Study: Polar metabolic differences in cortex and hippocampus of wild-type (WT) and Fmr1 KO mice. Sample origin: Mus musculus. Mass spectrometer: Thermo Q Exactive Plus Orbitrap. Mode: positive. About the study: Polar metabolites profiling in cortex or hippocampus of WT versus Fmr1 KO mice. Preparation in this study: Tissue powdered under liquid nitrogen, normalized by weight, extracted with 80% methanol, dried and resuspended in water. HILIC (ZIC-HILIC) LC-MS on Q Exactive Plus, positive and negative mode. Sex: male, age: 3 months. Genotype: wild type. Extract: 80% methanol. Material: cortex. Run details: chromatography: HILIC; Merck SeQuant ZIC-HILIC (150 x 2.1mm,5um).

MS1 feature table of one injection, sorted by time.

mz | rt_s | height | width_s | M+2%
129.102 | 301 | 2.7e5 | 33 | -
143.118 | 301 | 2.7e5 | 10 | -
681.858 | 301 | 1.8e5 | 17 | -
502.334 | 301 | 1.2e5 | 24 | -
401.250 | 301 | 9.9e4 | 32 | -
178.086 | 301 | 8.8e4 | 19 | -
189.073 | 301 | 7.2e4 | 13 | -
133.101 | 301 | 7.1e4 | 72 | -
113.071 | 301 | 6.9e4 | 40 | -
330.059 | 303 | 2.1e5 | 24 | -
256.063 | 303 | 7.0e4 | 13 | -
171.109 | 303 | 5.6e4 | 14 | -
307.151 | 303 | 5.5e4 | 10 | -
119.086 | 304 | 5.6e5 | 30 | -
110.035 | 304 | 5.0e5 | 7 | -
625.121 | 304 | 2.8e5 | 10 | -
184.081 | 304 | 2.3e5 | 79 | -
750.142 | 304 | 2.0e5 | 13 | -
289.040 | 304 | 1.6e5 | 19 | -
137.099 | 304 | 1.2e5 | 9 | -
148.060 | 304 | 8.9e4 | 36 | -
188.129 | 304 | 7.5e4 | 48 | -
228.123 | 304 | 6.7e4 | 39 | -
85.029 | 306 | 5.5e5 | 7 | -
137.038 | 306 | 4.1e5 | 21 | -
137.035 | 306 | 2.2e5 | 20 | -
714.325 | 306 | 1.4e5 | 14 | -
241.179 | 306 | 8.1e4 | 27 | -
139.098 | 307 | 6.8e5 | 17 | -
652.169 | 307 | 1.9e5 | 13 | -
139.061 | 307 | 1.7e5 | 20 | -
364.136 | 307 | 1.2e5 | 16 | -
137.062 | 309 | 4.1e5 | 7 | -
137.028 | 309 | 3.4e5 | 11 | -
137.033 | 309 | 1.7e5 | 13 | -
120.019 | 309 | 1.3e5 | 16 | -
455.188 | 309 | 1.1e5 | 16 | -
110.060 | 309 | 7.7e4 | 26 | -
119.035 | 310 | 6.8e5 | 11 | -
240.109 | 310 | 2.4e5 | 24 | -
